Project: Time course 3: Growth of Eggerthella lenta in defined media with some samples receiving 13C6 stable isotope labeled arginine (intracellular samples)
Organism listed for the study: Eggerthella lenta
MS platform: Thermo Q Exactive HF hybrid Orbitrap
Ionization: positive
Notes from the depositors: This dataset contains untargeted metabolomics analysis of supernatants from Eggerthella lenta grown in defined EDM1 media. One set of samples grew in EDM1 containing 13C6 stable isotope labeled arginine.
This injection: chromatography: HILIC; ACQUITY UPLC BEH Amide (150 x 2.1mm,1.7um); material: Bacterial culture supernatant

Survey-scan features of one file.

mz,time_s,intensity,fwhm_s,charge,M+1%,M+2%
99.9481,285,5.4e4,71,-,-,-
186.9565,285,3.5e4,6,-,-,-
214.0607,286,1.2e5,19,-,-,-
314.0145,286,4.2e4,8,-,-,-
539.7257,286,3.8e4,8,-,-,-
96.9720,286,2.1e5,60,-,-,-
157.1701,286,1.1e5,21,-,-,-
149.0235,286,3.4e4,3,-,-,-
153.1024,286,3.3e4,5,-,-,-
112.9669,286,3.2e4,7,-,-,-
141.9522,287,2.9e5,20,-,-,-
322.2855,287,6.3e4,16,-,-,-
201.9763,287,5.5e4,15,-,-,-
117.1104,287,4.6e4,77,-,-,-
400.8220,287,4.2e4,9,-,-,-
114.9352,287,4.1e4,27,-,-,-
214.2055,287,4.1e4,5,-,-,-
133.9600,287,3.0e4,5,-,-,-
139.9926,287,2.8e4,4,-,-,-
214.1494,287,2.5e5,5,-,-,-
246.2427,287,9.9e4,17,-,-,-
196.1517,287,7.3e4,6,-,-,-
214.1367,287,4.8e4,6,-,-,-
110.0602,287,4.4e4,25,-,-,-
112.0181,287,4.2e4,7,-,-,-
99.0917,287,4.0e4,6,-,-,-
99.9692,287,3.9e4,6,-,-,-
214.0705,288,3.2e5,6,-,-,-
142.9557,288,1.2e5,57,-,-,-
74.1086,288,6.1e4,4,-,-,-
196.2218,288,5.9e4,4,-,-,-
214.0465,288,5.6e4,6,-,-,-
137.9985,288,4.7e4,18,-,-,-
196.1801,288,2.2e5,33,-,-,-
60.0574,288,8.5e4,4,-,-,-
198.1769,289,2.8e5,9,-,-,-
182.9769,289,2.2e5,22,-,-,-
89.9400,289,1.3e5,42,-,-,-
137.9877,289,1.1e5,23,-,-,-
99.0137,289,9.0e4,6,-,-,-
